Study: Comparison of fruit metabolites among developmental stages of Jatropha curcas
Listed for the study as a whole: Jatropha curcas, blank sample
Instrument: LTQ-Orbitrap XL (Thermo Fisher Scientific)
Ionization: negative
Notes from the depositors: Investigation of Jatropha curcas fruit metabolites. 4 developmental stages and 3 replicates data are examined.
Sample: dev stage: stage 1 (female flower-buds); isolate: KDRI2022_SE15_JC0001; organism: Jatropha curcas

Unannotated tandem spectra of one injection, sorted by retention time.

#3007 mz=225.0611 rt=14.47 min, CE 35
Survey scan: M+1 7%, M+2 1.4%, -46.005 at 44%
[179.1277 = 100; 181.0784 = 3]

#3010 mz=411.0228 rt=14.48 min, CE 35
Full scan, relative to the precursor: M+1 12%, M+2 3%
[241.0005 = 100; 169.0917 = 11; 331.1362 = 9; 367.0894 = 3; 393.0675 = 2]

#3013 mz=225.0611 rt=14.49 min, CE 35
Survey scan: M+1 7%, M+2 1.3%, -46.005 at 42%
[178.9975 = 100; 181.1121 = 9]

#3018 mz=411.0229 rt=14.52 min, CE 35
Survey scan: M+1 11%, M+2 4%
[241.0293 = 100; 169.0235 = 10; 331.0599 = 9; 366.9341 = 4; 393.0560 = 3; 249.1478 = 3; 308.9619 = 2]

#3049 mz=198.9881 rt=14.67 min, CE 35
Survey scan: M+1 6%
[126.9651 = 100; 83.0266 = 78; 110.9770 = 76; 155.0314 = 30; 171.0020 = 2]

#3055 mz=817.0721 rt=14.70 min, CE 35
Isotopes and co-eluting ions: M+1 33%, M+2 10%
[773.0468 = 100; 798.1658 = 57; 799.0637 = 52; 729.2232 = 32; 786.3729 = 23; 771.0233 = 20; 435.3975 = 18; 593.1657 = 18; 547.3333 = 15; 702.4116 = 15; 300.7589 = 12; 737.4326 = 12; 354.8568 = 12; 513.4146 = 9; 485.9461 = 8; 678.4577 = 8; 347.7420 = 8; 739.2371 = 7; 684.1121 = 5]

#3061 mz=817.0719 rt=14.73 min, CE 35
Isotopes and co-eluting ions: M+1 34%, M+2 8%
[798.9117 = 100; 773.0013 = 42; 706.7612 = 16; 728.6849 = 16; 593.0516 = 15; 742.6821 = 15; 780.4336 = 13; 723.0094 = 10; 739.1146 = 9; 794.1620 = 7; 690.1544 = 7; 300.9687 = 6; 628.9449 = 6; 637.2494 = 6; 727.1905 = 6; 640.4889 = 5; 749.4827 = 5; 339.3535 = 4; 696.9601 = 4; 734.6966 = 4; 754.8042 = 4]

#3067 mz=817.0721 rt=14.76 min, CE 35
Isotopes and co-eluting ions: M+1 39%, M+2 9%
[798.7167 = 100; 772.8382 = 58; 625.0402 = 47; 728.7819 = 46; 581.5086 = 40; 686.8561 = 34; 679.4315 = 29; 655.0599 = 28; 684.8542 = 25; 771.9675 = 24; 355.9962 = 23; 780.6293 = 22; 451.0195 = 21; 492.1481 = 18; 343.1768 = 17; 755.2265 = 17; 785.9918 = 14; 582.4332 = 14; 483.2177 = 13; 742.7672 = 12; 274.8846 = 12; 475.0407 = 9; 799.3439 = 4]

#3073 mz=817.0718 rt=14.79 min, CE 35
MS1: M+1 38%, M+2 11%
[798.8237 = 100; 773.0452 = 28; 780.9581 = 28; 742.7861 = 27; 729.1069 = 27; 754.5845 = 25; 651.0245 = 13; 780.1845 = 12; 525.0215 = 12; 437.1888 = 9; 481.1151 = 9; 670.6738 = 8; 335.3524 = 8; 301.1943 = 8; 749.1274 = 8; 495.1858 = 7; 427.1774 = 7; 785.8269 = 7; 369.1506 = 7; 799.6301 = 7; 717.3531 = 7; 679.3979 = 7; 469.2120 = 6]

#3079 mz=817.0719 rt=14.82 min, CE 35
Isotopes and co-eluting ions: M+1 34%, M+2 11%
[798.7842 = 100; 773.0088 = 30; 808.1642 = 24; 780.4822 = 19; 758.0098 = 16; 744.9732 = 15; 800.5759 = 13; 756.3666 = 11; 762.9004 = 11; 600.9623 = 10; 701.5091 = 9; 729.0373 = 9; 743.4321 = 8; 495.2080 = 8; 754.0084 = 8; 257.1931 = 8; 722.7800 = 7; 648.9410 = 7; 575.3793 = 7; 755.2874 = 7; 657.3580 = 6; 784.6974 = 6; 682.5043 = 5; 728.1677 = 5; 539.6424 = 5; 334.0243 = 4; 581.3214 = 4; 686.6035 = 4]

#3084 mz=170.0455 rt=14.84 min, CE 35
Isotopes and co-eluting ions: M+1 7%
[126.0334 = 100; 110.0840 = 20; 152.1205 = 12]

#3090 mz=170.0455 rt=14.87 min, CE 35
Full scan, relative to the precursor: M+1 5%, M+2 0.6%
[126.0063 = 100; 110.0701 = 23; 152.0967 = 13]

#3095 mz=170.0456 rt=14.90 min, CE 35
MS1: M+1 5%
[126.0802 = 100; 110.0457 = 24; 152.0371 = 17; 70.0920 = 6; 84.0419 = 3]

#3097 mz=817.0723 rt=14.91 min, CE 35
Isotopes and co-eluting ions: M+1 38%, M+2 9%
[798.7012 = 100; 772.9737 = 34; 702.1837 = 22; 708.6801 = 19; 754.1227 = 12; 701.2070 = 12; 687.3577 = 11; 599.7247 = 10; 303.1367 = 10; 799.6815 = 10; 291.2141 = 8; 780.6002 = 8; 734.9653 = 8; 672.7168 = 8; 592.1603 = 7; 654.9301 = 7; 774.1229 = 6; 725.2131 = 6; 569.1292 = 5; 301.2392 = 5; 325.2564 = 5; 791.7588 = 5; 639.8841 = 5; 688.3062 = 5; 768.6996 = 5; 681.3613 = 4; 477.2987 = 4; 582.3541 = 4]

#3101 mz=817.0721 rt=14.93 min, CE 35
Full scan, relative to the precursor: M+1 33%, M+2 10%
[798.9006 = 100; 773.2163 = 29; 745.0008 = 27; 766.9108 = 19; 704.1413 = 14; 687.0962 = 14; 790.4125 = 13; 741.7241 = 12; 781.1050 = 10; 507.0397 = 9; 728.5126 = 8; 637.1467 = 8; 557.1219 = 8; 755.1830 = 7; 481.0045 = 7; 753.9411 = 7; 581.3954 = 6; 570.9874 = 5]

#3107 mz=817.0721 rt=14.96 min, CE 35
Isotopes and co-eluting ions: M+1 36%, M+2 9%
[798.7269 = 100; 303.0396 = 39; 773.1063 = 28; 767.1169 = 23; 563.3336 = 20; 675.0215 = 19; 597.1805 = 18; 781.3540 = 17; 797.4891 = 16; 527.1021 = 15; 301.1476 = 15; 658.1613 = 15; 686.2068 = 15; 744.6196 = 15; 317.0985 = 15; 799.3578 = 15; 597.9888 = 14; 496.5795 = 14; 640.1559 = 14; 618.9440 = 13; 772.2259 = 12; 740.4899 = 10; 590.5776 = 10; 684.2980 = 10; 485.1633 = 9; 611.5710 = 9; 725.2839 = 8; 807.0903 = 8]

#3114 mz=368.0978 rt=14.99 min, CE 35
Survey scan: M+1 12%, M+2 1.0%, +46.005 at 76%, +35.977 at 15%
[278.0496 = 100; 307.8575 = 95; 206.0177 = 87; 248.1566 = 56; 349.9396 = 26; 338.0414 = 11; 337.3522 = 2; 331.8439 = 2]

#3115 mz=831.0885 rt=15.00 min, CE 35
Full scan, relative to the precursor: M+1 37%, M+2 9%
[812.7802 = 100; 786.8750 = 27; 674.0828 = 22; 740.9961 = 19; 733.0641 = 11; 768.8227 = 10; 574.8951 = 9; 634.8310 = 8; 659.3925 = 6; 591.2595 = 6; 332.8526 = 6; 285.1190 = 5; 559.1052 = 5; 452.3208 = 3; 632.9352 = 3; 787.5564 = 3; 289.0760 = 3; 738.2031 = 3; 526.3391 = 3; 751.0007 = 3; 437.2717 = 3; 665.0685 = 2]

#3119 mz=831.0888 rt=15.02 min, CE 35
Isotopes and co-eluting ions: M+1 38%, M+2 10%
[812.7763 = 100; 794.9577 = 8; 786.8149 = 7; 570.8624 = 6; 663.4696 = 6; 813.4395 = 6; 545.0549 = 6; 348.1327 = 6; 245.1482 = 5; 759.1102 = 5; 749.1317 = 5; 741.1026 = 5; 456.9060 = 4; 475.2352 = 4; 431.3773 = 3; 768.6749 = 3; 675.2182 = 3; 784.7104 = 3; 768.0663 = 3; 385.0364 = 2; 774.3938 = 2]

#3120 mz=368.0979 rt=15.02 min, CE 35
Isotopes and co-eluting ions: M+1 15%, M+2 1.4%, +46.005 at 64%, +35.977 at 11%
[277.8711 = 100; 206.0368 = 73; 307.9155 = 68; 248.1317 = 47; 349.9414 = 21; 337.8889 = 9]

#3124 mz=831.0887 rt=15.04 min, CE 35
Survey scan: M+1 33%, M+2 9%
[812.6647 = 100; 465.2826 = 16; 741.0838 = 15; 757.4344 = 10; 758.9191 = 6; 590.0906 = 6; 599.2075 = 6; 822.4835 = 6; 450.9219 = 4; 468.6672 = 4; 671.6208 = 4; 544.9639 = 4; 425.0142 = 4; 500.2312 = 4; 752.2088 = 3]

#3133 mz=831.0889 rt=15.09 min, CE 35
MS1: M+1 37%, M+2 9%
[812.8716 = 100; 715.2015 = 11; 808.9622 = 10; 454.1397 = 9; 784.7492 = 6; 698.8583 = 6; 737.5543 = 6; 811.7735 = 5; 768.7637 = 5; 735.4659 = 5; 612.2104 = 5; 611.1794 = 4; 625.2977 = 4; 794.9868 = 3; 747.5035 = 3; 794.3134 = 3; 324.9765 = 3; 298.8216 = 3; 297.0553 = 2]

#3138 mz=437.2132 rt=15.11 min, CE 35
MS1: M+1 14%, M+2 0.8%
[218.1209 = 100]

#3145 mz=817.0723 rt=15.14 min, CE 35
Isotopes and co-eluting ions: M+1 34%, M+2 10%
[798.8320 = 100; 772.6373 = 47; 685.2019 = 43; 301.2000 = 33; 744.7463 = 29; 770.8265 = 21; 745.3865 = 16; 735.2386 = 16; 727.9129 = 13; 582.4235 = 11; 461.1741 = 9; 787.0179 = 9; 304.0567 = 7; 684.3981 = 6; 542.9178 = 5; 301.9657 = 5; 799.6038 = 5]

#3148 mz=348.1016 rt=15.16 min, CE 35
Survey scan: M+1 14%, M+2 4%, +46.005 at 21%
[207.0670 = 100; 304.0927 = 80]

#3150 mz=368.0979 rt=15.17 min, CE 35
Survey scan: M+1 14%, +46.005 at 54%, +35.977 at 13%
[278.0764 = 100; 206.0415 = 100; 307.8830 = 91; 248.0745 = 59; 350.0630 = 25; 337.9517 = 11; 349.4117 = 5; 331.9822 = 3]

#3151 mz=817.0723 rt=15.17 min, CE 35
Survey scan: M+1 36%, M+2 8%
[798.8566 = 100; 630.6387 = 15; 755.0125 = 11; 772.3447 = 10; 772.9958 = 9; 753.9073 = 8; 594.5441 = 6; 787.6619 = 5; 301.0308 = 5; 728.2169 = 4; 758.9988 = 4; 780.6539 = 3; 302.0739 = 3; 697.0925 = 3; 746.9874 = 3; 539.2048 = 3; 702.4492 = 3]

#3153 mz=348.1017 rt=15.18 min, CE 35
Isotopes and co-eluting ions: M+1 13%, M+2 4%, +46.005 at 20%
[207.1145 = 100; 304.1229 = 81]

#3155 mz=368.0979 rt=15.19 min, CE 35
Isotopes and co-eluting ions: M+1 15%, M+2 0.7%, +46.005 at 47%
[277.8754 = 100; 307.9570 = 76; 206.1506 = 75; 248.1215 = 54; 349.9251 = 25; 338.0035 = 10; 332.0254 = 6]

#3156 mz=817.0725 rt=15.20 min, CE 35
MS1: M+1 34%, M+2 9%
[798.8279 = 100; 772.9729 = 65; 685.3543 = 26; 789.0289 = 21; 684.2741 = 19; 727.2220 = 15; 780.5120 = 13; 457.2509 = 12; 518.3348 = 11; 689.1758 = 11; 744.5517 = 9; 785.0047 = 8; 300.9179 = 8; 677.0404 = 7; 458.1947 = 7; 451.0739 = 6; 629.2489 = 6; 270.7785 = 6; 768.9372 = 6; 727.9736 = 6; 755.0613 = 5]

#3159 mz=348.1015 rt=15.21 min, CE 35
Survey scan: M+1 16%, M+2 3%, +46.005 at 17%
[207.0375 = 100; 304.0565 = 83]

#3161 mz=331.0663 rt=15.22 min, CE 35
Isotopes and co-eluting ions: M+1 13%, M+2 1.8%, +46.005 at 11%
[169.0325 = 100; 125.0971 = 4]

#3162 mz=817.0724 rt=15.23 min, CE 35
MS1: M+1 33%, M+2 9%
[798.9527 = 100; 773.1635 = 39; 687.3975 = 23; 690.1880 = 22; 766.8367 = 22; 728.4615 = 22; 788.3757 = 17; 682.1015 = 14; 508.8003 = 11; 751.0705 = 10; 799.7058 = 9; 680.8768 = 9; 481.1771 = 8; 317.1006 = 8; 772.1619 = 8; 771.0456 = 7; 775.1199 = 7; 685.1738 = 7; 578.8344 = 7; 303.9657 = 7; 350.1500 = 6; 780.7914 = 5; 539.4362 = 4; 435.2253 = 4]

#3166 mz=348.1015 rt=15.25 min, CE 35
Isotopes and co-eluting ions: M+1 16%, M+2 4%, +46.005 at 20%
[207.0202 = 100; 304.0779 = 83]

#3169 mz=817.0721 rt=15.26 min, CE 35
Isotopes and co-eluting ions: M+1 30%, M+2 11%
[798.8325 = 100; 741.0865 = 19; 581.4063 = 14; 303.3508 = 11; 688.4979 = 10; 753.3057 = 9; 779.0127 = 8; 711.1436 = 8; 660.8762 = 8; 800.2631 = 7; 534.6814 = 6; 684.3654 = 6; 781.0125 = 6; 753.9949 = 6; 799.4971 = 6; 573.0181 = 5; 773.1359 = 5; 527.3864 = 4; 663.3019 = 4; 744.9684 = 4; 598.8028 = 4; 302.0440 = 3; 582.9670 = 3; 754.9034 = 3]

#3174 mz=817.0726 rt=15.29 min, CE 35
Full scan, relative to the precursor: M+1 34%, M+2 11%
[798.9714 = 100; 788.8268 = 40; 775.6416 = 20; 780.6873 = 20; 724.1167 = 19; 772.5770 = 16; 786.5587 = 13; 785.2833 = 11; 773.2153 = 11; 715.0283 = 10; 757.4284 = 9; 659.9584 = 9; 700.0137 = 7; 586.9260 = 6; 571.4519 = 6; 372.3983 = 6; 642.7057 = 6; 710.8937 = 5; 555.0660 = 4; 302.0977 = 3]

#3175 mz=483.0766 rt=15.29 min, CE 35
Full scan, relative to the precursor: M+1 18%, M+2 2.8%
[331.0952 = 100; 169.0432 = 21; 313.1418 = 17; 438.9710 = 3; 193.1045 = 3]

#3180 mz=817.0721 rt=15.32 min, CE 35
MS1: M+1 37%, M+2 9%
[798.9493 = 100; 755.2259 = 21; 723.9858 = 18; 772.8481 = 17; 731.8693 = 13; 697.4548 = 9; 497.0554 = 8; 731.0427 = 8; 762.2408 = 6; 587.3704 = 6; 789.0945 = 6; 299.2067 = 6; 754.2698 = 5; 698.4158 = 5; 581.1898 = 5; 498.3382 = 4; 737.0945 = 4; 646.5013 = 4; 773.4653 = 3; 784.6501 = 3; 650.5637 = 3; 450.1631 = 2; 342.2755 = 2; 671.8022 = 2]

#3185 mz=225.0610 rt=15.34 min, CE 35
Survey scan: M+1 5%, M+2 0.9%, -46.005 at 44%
[179.0801 = 100]

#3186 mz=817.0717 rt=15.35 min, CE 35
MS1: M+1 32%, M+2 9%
[798.9255 = 100; 733.1863 = 18; 723.9933 = 18; 772.3996 = 11; 568.9930 = 9; 744.9982 = 8; 753.0511 = 8; 754.6607 = 7; 655.1998 = 7; 755.2969 = 6; 383.3098 = 6; 799.7913 = 6; 338.2054 = 5; 581.5810 = 5; 690.8852 = 5; 721.3137 = 4; 701.2212 = 4; 467.9059 = 3; 300.2391 = 3; 665.2781 = 3; 773.2430 = 3; 611.3676 = 3; 290.8734 = 3; 684.5833 = 2; 385.9697 = 2; 481.9710 = 2]

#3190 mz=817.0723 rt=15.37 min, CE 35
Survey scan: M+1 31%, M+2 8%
[798.7316 = 100; 780.8041 = 15; 788.4941 = 14; 793.9033 = 14; 755.0014 = 12; 683.5302 = 11; 724.3174 = 11; 666.6569 = 10; 795.2421 = 9; 807.7625 = 8; 772.7452 = 7; 736.3416 = 6; 261.0341 = 6; 544.1028 = 6; 786.2076 = 5; 291.3134 = 5; 729.9661 = 5; 718.7597 = 5; 754.1348 = 5; 745.3849 = 4; 630.9577 = 4; 711.0352 = 4; 575.2167 = 3; 437.1158 = 3; 751.0617 = 3; 565.5527 = 3; 717.0515 = 3]

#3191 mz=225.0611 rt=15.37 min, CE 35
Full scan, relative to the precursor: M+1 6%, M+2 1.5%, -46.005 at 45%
[179.0194 = 100; 207.0535 = 3]

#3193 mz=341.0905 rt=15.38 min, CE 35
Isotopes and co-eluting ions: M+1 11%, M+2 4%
[113.0323 = 100; 119.0228 = 68; 179.0557 = 58; 161.0970 = 52; 143.1525 = 52; 101.0297 = 50; 130.9254 = 29; 249.0660 = 19; 210.0279 = 18; 159.0531 = 14; 148.9205 = 9; 125.0722 = 7; 99.0686 = 4; 296.9975 = 4; 324.1984 = 4; 293.2361 = 3; 323.1276 = 3]

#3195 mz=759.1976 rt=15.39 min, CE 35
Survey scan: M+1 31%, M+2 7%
[639.0571 = 100; 669.0423 = 90; 549.1069 = 71; 579.0750 = 71; 609.1205 = 31; 621.1881 = 25; 651.0466 = 25; 741.0692 = 23; 681.1163 = 13; 698.9963 = 10; 723.1187 = 7; 591.1514 = 5; 419.1885 = 4; 269.2111 = 3; 561.0661 = 3; 663.1961 = 3; 633.2431 = 3; 329.1807 = 2]

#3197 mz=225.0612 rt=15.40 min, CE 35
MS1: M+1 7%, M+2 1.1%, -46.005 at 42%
[179.0025 = 100; 207.0133 = 3]

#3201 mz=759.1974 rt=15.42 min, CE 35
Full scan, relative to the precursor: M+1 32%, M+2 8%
[639.0521 = 100; 668.9868 = 87; 549.1079 = 70; 579.0834 = 69; 609.0735 = 30; 621.0727 = 24; 741.0707 = 22; 651.1248 = 22; 681.1580 = 12; 699.1546 = 9; 723.1434 = 5; 591.1282 = 5; 633.1392 = 4; 663.1610 = 3; 419.0737 = 3; 561.1057 = 3; 269.1933 = 3; 239.1288 = 2]

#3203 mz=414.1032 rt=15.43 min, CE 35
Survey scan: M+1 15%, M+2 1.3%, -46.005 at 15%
[367.7812 = 100; 206.0328 = 10]

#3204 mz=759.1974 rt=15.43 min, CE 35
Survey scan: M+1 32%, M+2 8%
[639.0402 = 100; 669.0354 = 88; 579.0947 = 57; 549.1318 = 41; 609.0544 = 32; 741.0779 = 31; 651.1091 = 24; 699.0696 = 18; 621.1142 = 18; 640.1335 = 13; 670.1597 = 13; 681.0743 = 11; 580.1951 = 9; 742.0983 = 8; 723.1679 = 8; 610.1437 = 7; 550.1666 = 7; 652.1342 = 5; 591.1428 = 4; 700.1680 = 4; 419.2165 = 3; 622.1620 = 3; 682.1511 = 3; 633.1266 = 2; 705.1559 = 2]

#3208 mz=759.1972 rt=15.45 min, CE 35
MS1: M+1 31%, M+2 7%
[639.0692 = 100; 669.0291 = 82; 549.0924 = 71; 579.0656 = 68; 609.0758 = 32; 651.0974 = 26; 621.1120 = 23; 741.1081 = 22; 681.1064 = 11; 699.0785 = 9; 723.1657 = 7; 591.1786 = 4; 633.1127 = 3; 269.1906 = 3; 561.1541 = 3; 419.1973 = 3; 663.1656 = 2; 603.0233 = 2]

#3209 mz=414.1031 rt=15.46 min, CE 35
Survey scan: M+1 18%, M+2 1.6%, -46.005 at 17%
[367.8189 = 100; 206.1479 = 11]

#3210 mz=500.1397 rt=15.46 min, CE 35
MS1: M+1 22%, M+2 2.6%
[206.0722 = 100; 367.9260 = 95; 370.0432 = 15; 208.1441 = 14; 207.1436 = 13; 367.1826 = 11; 369.0196 = 6; 248.1583 = 5; 160.1975 = 4; 437.3892 = 4; 304.2787 = 3; 287.0991 = 2; 293.2022 = 2; 161.1449 = 2]
